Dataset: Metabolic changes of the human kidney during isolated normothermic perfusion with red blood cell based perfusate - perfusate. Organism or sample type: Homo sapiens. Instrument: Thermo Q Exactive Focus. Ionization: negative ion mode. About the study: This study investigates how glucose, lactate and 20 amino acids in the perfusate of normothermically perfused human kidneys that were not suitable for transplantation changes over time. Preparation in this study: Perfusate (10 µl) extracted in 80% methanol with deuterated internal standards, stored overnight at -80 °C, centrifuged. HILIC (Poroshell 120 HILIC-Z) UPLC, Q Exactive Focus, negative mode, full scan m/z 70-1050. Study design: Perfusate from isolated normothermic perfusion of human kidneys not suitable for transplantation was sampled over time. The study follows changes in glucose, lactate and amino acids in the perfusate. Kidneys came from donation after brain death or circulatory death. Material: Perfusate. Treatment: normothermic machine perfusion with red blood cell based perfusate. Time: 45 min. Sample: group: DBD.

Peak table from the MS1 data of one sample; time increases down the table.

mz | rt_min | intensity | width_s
96.987 | 3.20 | 4.0e4 | 19
174.008 | 3.21 | 1.8e5 | 28
182.032 | 3.21 | 5.4e4 | 20
279.011 | 3.22 | 2.8e5 | 26
251.945 | 3.22 | 1.3e5 | 45
259.022 | 3.22 | 5.9e4 | 58
222.010 | 3.22 | 6.7e4 | 54
280.937 | 3.22 | 6.6e4 | 70
210.931 | 3.23 | 2.1e5 | 59
311.912 | 3.23 | 4.3e4 | 27
137.035 | 3.23 | 7.8e4 | 37
134.990 | 3.24 | 8.4e4 | 5
836.004 | 3.24 | 5.4e4 | 15
192.990 | 3.24 | 4.5e4 | 28
213.017 | 3.26 | 4.2e4 | 38
224.007 | 3.26 | 8.5e4 | 65
188.035 | 3.26 | 5.6e4 | 34
838.001 | 3.27 | 6.7e4 | 21
694.664 | 3.27 | 3.7e4 | 7
499.656 | 3.29 | 4.6e4 | 14
498.990 | 3.30 | 4.3e4 | 27
837.002 | 3.31 | 4.1e4 | 15
228.993 | 3.31 | 3.4e4 | 45
838.665 | 3.32 | 3.7e4 | 15
836.668 | 3.33 | 3.8e4 | 25
207.029 | 3.33 | 2.3e5 | 24
199.954 | 3.33 | 5.4e4 | 34
489.491 | 3.33 | 5.0e4 | 5
515.992 | 3.33 | 4.6e4 | 29
358.979 | 3.33 | 4.2e4 | 23
313.908 | 3.33 | 4.2e4 | 33
354.985 | 3.34 | 9.6e4 | 24
171.056 | 3.34 | 9.4e4 | 36
498.324 | 3.34 | 5.7e4 | 8
176.952 | 3.34 | 5.7e4 | 31
252.023 | 3.34 | 4.5e4 | 19
839.997 | 3.34 | 4.1e4 | 26
99.926 | 3.34 | 4.5e4 | 30
209.934 | 3.35 | 5.5e4 | 57
461.990 | 3.35 | 3.9e4 | 23
311.222 | 3.35 | 3.8e4 | 17
209.026 | 3.36 | 8.1e4 | 22
399.166 | 3.36 | 7.6e4 | 47
94.990 | 3.36 | 1.5e5 | 32
127.943 | 3.37 | 1.9e5 | 41
329.482 | 3.37 | 1.2e5 | 24
303.979 | 3.37 | 1.2e5 | 26
168.832 | 3.37 | 1.1e5 | 95
355.984 | 3.37 | 7.9e4 | 24
409.986 | 3.37 | 7.2e4 | 12
327.485 | 3.37 | 5.7e4 | 21
305.160 | 3.37 | 4.1e4 | 18
411.982 | 3.37 | 3.7e4 | 33
278.938 | 3.38 | 5.9e4 | 31
291.209 | 3.38 | 4.9e4 | 54
250.976 | 3.38 | 1.3e5 | 29
199.970 | 3.39 | 2.1e5 | 35
460.992 | 3.39 | 1.1e5 | 34
276.931 | 3.39 | 9.8e4 | 35
299.985 | 3.39 | 8.2e4 | 22
357.981 | 3.39 | 5.9e4 | 6
466.983 | 3.39 | 5.5e4 | 30
356.915 | 3.39 | 5.3e4 | 25
497.658 | 3.39 | 3.6e4 | 13
106.923 | 3.40 | 3.2e5 | 40
332.915 | 3.40 | 1.8e5 | 41
462.989 | 3.40 | 1.5e5 | 31
330.481 | 3.40 | 1.2e5 | 15
329.922 | 3.40 | 1.2e5 | 32
331.918 | 3.40 | 1.1e5 | 37
810.524 | 3.40 | 4.9e4 | 34
319.240 | 3.40 | 4.7e4 | 51
517.989 | 3.40 | 3.9e4 | 16
187.019 | 3.41 | 1.9e5 | 35
301.982 | 3.41 | 1.6e5 | 28
169.007 | 3.41 | 8.7e4 | 83
695.995 | 3.41 | 4.0e4 | 8
253.019 | 3.41 | 1.5e5 | 27
312.908 | 3.41 | 1.5e5 | 36
91.967 | 3.41 | 1.5e5 | 38
356.982 | 3.41 | 9.4e4 | 25
253.941 | 3.41 | 9.0e4 | 45
331.479 | 3.41 | 8.0e4 | 20
305.976 | 3.41 | 6.6e4 | 23
837.335 | 3.41 | 4.7e4 | 16
226.004 | 3.41 | 4.5e4 | 44
324.944 | 3.41 | 4.0e4 | 53
288.996 | 3.41 | 3.5e4 | 27
74.940 | 3.42 | 2.5e5 | 49
258.921 | 3.42 | 6.8e4 | 26
332.478 | 3.42 | 4.0e4 | 17
246.982 | 3.43 | 1.1e5 | 26
458.995 | 3.43 | 3.7e4 | 31
234.931 | 3.43 | 5.9e4 | 36
305.046 | 3.43 | 4.1e4 | 34
464.986 | 3.44 | 1.2e5 | 32
407.989 | 3.44 | 4.9e4 | 16
328.484 | 3.44 | 1.3e5 | 22
178.949 | 3.44 | 6.7e4 | 39
110.917 | 3.45 | 1.2e5 | 39
